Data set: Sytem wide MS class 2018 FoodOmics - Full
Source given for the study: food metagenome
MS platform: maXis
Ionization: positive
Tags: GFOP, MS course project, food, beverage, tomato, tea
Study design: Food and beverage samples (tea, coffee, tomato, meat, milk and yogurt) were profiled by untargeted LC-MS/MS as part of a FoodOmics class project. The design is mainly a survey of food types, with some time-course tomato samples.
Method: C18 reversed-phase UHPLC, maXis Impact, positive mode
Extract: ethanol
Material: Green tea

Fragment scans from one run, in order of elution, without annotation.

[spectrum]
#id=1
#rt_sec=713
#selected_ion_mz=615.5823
        mz  Intensity
=====================
   152.966         29
   615.580        999

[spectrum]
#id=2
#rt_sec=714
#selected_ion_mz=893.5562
        mz  Intensity
=====================
   539.243        999
   540.245        394
   541.250         75
   583.227         36
   614.249         28
   615.258        247
   616.260        127
   617.266         26
   893.557        306

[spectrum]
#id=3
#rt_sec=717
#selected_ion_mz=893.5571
        mz  Intensity
=====================
   539.242        999
   540.245        418
   541.246         74
   583.234         30
   614.256         29
   615.259        269
   616.258        118
   617.261         28
   893.556        347

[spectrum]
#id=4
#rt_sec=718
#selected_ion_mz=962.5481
        mz  Intensity
=====================
   539.243        999
   540.246        369
   541.247         82
   559.516         35
   561.216        105
   583.237         57
   605.212         81
   606.225         36
   614.261         54
   615.257        320
   616.258        112
   617.270         25
   619.231         56
   620.224         22
   636.231         34
   637.237         29
   893.556        785
   894.563        373
   895.561        146
   915.538        156
   916.537        147
   917.543         39

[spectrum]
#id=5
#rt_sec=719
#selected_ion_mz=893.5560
        mz  Intensity
=====================
   539.242        999
   540.245        360
   541.249         63
   583.232         35
   614.247         23
   615.258        293
   616.260        104
   617.264         22
   893.557        312

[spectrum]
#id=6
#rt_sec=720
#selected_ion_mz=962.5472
        mz  Intensity
=====================
   539.244        999
   540.245        342
   541.243         47
   559.516         41
   560.518         31
   561.221        118
   562.231         47
   583.233         36
   605.214         38
   614.252         97
   615.262        359
   616.265         79
   617.262         40
   619.234         36
   620.237         29
   637.239         47
   893.555        647
   894.562        324
   895.562        176
   915.536        195
   916.539         82
   933.529         32

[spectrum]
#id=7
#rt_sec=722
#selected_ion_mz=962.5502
        mz  Intensity
=====================
   539.242        999
   540.244        279
   541.243         36
   561.219         63
   562.233         44
   583.232         69
   605.220         64
   614.243         56
   615.258        391
   616.262        127
   619.228         52
   637.235         32
   893.553        657
   894.557        366
   895.561        130
   915.535        171
   916.554         78
   917.546         72

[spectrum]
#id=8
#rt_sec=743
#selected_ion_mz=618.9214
        mz  Intensity
=====================
   237.983        227
   455.986        321
   475.993        281
   477.989        687
   540.005        999
   558.016        522
   615.578        746
   616.588        471

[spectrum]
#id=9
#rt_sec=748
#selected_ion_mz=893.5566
        mz  Intensity
=====================
   539.243        999
   540.245        326
   541.247         70
   570.257         30
   583.232         49
   614.256         25
   615.258        445
   616.261        136
   617.259         49
   893.561        584

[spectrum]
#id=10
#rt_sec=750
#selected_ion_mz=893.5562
        mz  Intensity
=====================
   539.242        999
   540.245        382
   541.247         66
   542.249         33
   583.227         61
   584.242         43
   614.251         44
   615.257        382
   616.264        191
   617.276         30
   893.557        514

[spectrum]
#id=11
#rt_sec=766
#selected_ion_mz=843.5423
        mz  Intensity
=====================
   295.894         56
   317.872         91
   503.247        446
   504.252        249
   521.256        153
   522.258         54
   523.262         55
   565.243        999
   566.249        457
   567.252         94
   843.547        223

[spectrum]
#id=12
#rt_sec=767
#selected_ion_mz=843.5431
        mz  Intensity
=====================
   158.965         53
   503.245        521
   504.245        152
   521.257        101
   522.254         79
   565.243        999
   566.248        503
   567.251         60
   568.245         49
   843.538        171

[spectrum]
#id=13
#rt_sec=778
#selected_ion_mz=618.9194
        mz  Intensity
=====================
   152.965        221
   226.952        262
   237.985        200
   331.951        188
   368.945        251
   393.971        200
   475.990        288
   477.993        249
   540.004        999
   558.019        193
   615.574        218
   616.592        297

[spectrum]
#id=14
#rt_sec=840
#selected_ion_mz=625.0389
        mz  Intensity
=====================
   393.969         26
   455.988         20
   475.992         26
   477.989         39
   540.006        111
   558.017         42
   622.029        999
   623.032        182
